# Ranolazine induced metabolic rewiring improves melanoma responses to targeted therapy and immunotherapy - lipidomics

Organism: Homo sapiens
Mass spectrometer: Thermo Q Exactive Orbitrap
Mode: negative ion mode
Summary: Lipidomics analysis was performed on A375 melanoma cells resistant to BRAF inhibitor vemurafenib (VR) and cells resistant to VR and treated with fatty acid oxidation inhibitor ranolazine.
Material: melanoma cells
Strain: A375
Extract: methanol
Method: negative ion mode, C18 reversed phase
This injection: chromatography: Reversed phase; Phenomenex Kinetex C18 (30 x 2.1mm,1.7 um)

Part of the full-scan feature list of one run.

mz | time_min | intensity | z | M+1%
157.0496 | 2.73 | 7.3e4 | - | -
503.1262 | 2.73 | 7.1e4 | - | -
534.4593 | 2.73 | 6.8e4 | - | -
425.4008 | 2.73 | 6.5e4 | - | -
405.2234 | 2.73 | 6.2e4 | - | -
347.1712 | 2.73 | 6.2e4 | - | -
439.3062 | 2.73 | 5.9e4 | - | -
479.4109 | 2.73 | 5.6e4 | - | -
534.1826 | 2.73 | 5.3e4 | - | -
391.1978 | 2.73 | 4.9e4 | - | -
441.2861 | 2.73 | 4.8e4 | - | -
324.2243 | 2.73 | 4.7e4 | - | -
474.2406 | 2.73 | 4.6e4 | - | -
497.4219 | 2.73 | 4.6e4 | - | -
457.2805 | 2.73 | 4.5e4 | - | -
395.3171 | 2.73 | 4.4e4 | - | -
493.3895 | 2.73 | 4.4e4 | - | -
419.2772 | 2.73 | 4.3e4 | - | -
383.1709 | 2.73 | 4.2e4 | - | -
339.1811 | 2.73 | 4.1e4 | - | -
533.2610 | 2.73 | 3.7e4 | - | -
341.1249 | 2.73 | 3.5e4 | - | -
470.2607 | 2.74 | 1.4e5 | - | -
231.0872 | 2.74 | 1.4e5 | - | -
418.2136 | 2.74 | 8.9e4 | - | -
529.4479 | 2.74 | 7.3e4 | - | -
341.1608 | 2.74 | 6.9e4 | - | -
515.4313 | 2.74 | 6.8e4 | - | -
455.2302 | 2.74 | 6.1e4 | - | -
293.1790 | 2.74 | 5.3e4 | - | -
215.1284 | 2.74 | 5.1e4 | - | -
1026.5795 | 2.74 | 4.4e4 | - | -
207.1386 | 2.74 | 4.3e4 | - | -
532.1836 | 2.74 | 3.8e4 | - | -
361.2240 | 2.74 | 3.6e4 | - | -
217.0392 | 2.74 | 3.6e4 | - | -
537.4530 | 2.74 | 3.3e4 | - | -
317.1243 | 2.75 | 6.1e4 | - | -
202.9869 | 2.75 | 4.4e4 | - | -
373.1498 | 2.75 | 3.9e4 | - | -
191.9831 | 2.75 | 3.9e4 | - | -
131.0702 | 2.75 | 2.9e4 | - | -
239.0774 | 2.76 | 7.7e4 | - | -
459.2608 | 2.76 | 6.3e4 | - | -
397.3685 | 2.76 | 4.9e4 | - | -
533.2959 | 2.76 | 4.3e4 | - | -
284.2600 | 2.76 | 4.0e4 | - | -
183.1383 | 2.76 | 3.9e4 | - | -
218.0060 | 2.76 | 3.7e4 | - | -
353.1984 | 2.76 | 3.6e4 | - | -
1010.5853 | 2.77 | 8.2e4 | 1 | 65
217.8779 | 2.77 | 6.1e4 | - | -
159.0653 | 2.77 | 5.7e4 | - | -
325.0789 | 2.77 | 4.7e4 | - | -
197.0814 | 2.77 | 4.5e4 | - | -
239.0924 | 2.77 | 4.5e4 | - | -
397.2245 | 2.77 | 3.9e4 | - | -
163.8394 | 2.78 | 5.8e4 | - | -
209.9487 | 2.78 | 4.9e4 | - | -
399.2021 | 2.78 | 4.7e4 | - | -
470.7570 | 2.78 | 6.6e4 | - | -
551.4682 | 2.80 | 9.4e4 | - | -
805.4882 | 2.80 | 8.3e4 | - | -
965.5178 | 2.80 | 6.6e4 | - | -
143.0451 | 2.80 | 4.9e4 | - | -
171.8844 | 2.80 | 4.7e4 | - | -
381.2417 | 2.80 | 1.3e5 | - | -
159.9779 | 2.80 | 1.1e5 | - | -
607.4220 | 2.80 | 1.0e5 | - | -
561.4869 | 2.80 | 8.5e4 | - | -
671.5219 | 2.80 | 6.6e4 | - | -
200.1295 | 2.80 | 5.9e4 | - | -
691.4562 | 2.80 | 5.7e4 | - | -
271.1553 | 2.80 | 5.1e4 | - | -
303.1452 | 2.80 | 3.9e4 | - | -
377.2175 | 2.80 | 3.7e4 | - | -
167.0704 | 2.80 | 3.6e4 | - | -
319.2646 | 2.80 | 3.5e4 | - | -
447.2717 | 2.81 | 1.1e5 | - | -
441.2511 | 2.81 | 7.3e4 | - | -
757.9160 | 2.81 | 7.2e4 | 2 | 129
355.1765 | 2.81 | 6.7e4 | - | -
581.4787 | 2.81 | 5.7e4 | - | -
353.2703 | 2.81 | 4.8e4 | - | -
615.3607 | 2.81 | 4.6e4 | - | -
269.1034 | 2.81 | 4.5e4 | - | -
383.2434 | 2.81 | 4.4e4 | - | -
145.0859 | 2.81 | 4.4e4 | - | -
385.2600 | 2.81 | 4.1e4 | - | -
609.5467 | 2.81 | 4.1e4 | - | -
459.2251 | 2.82 | 1.5e5 | - | -
460.2249 | 2.82 | 7.9e4 | - | -
1253.7476 | 2.82 | 6.7e4 | - | -
529.3905 | 2.82 | 6.6e4 | - | -
259.0823 | 2.82 | 5.7e4 | - | -
481.4269 | 2.82 | 5.6e4 | - | -
297.2073 | 2.82 | 4.3e4 | - | -
461.2757 | 2.82 | 4.3e4 | - | -
311.1502 | 2.82 | 4.3e4 | - | -
427.3063 | 2.82 | 4.2e4 | - | -
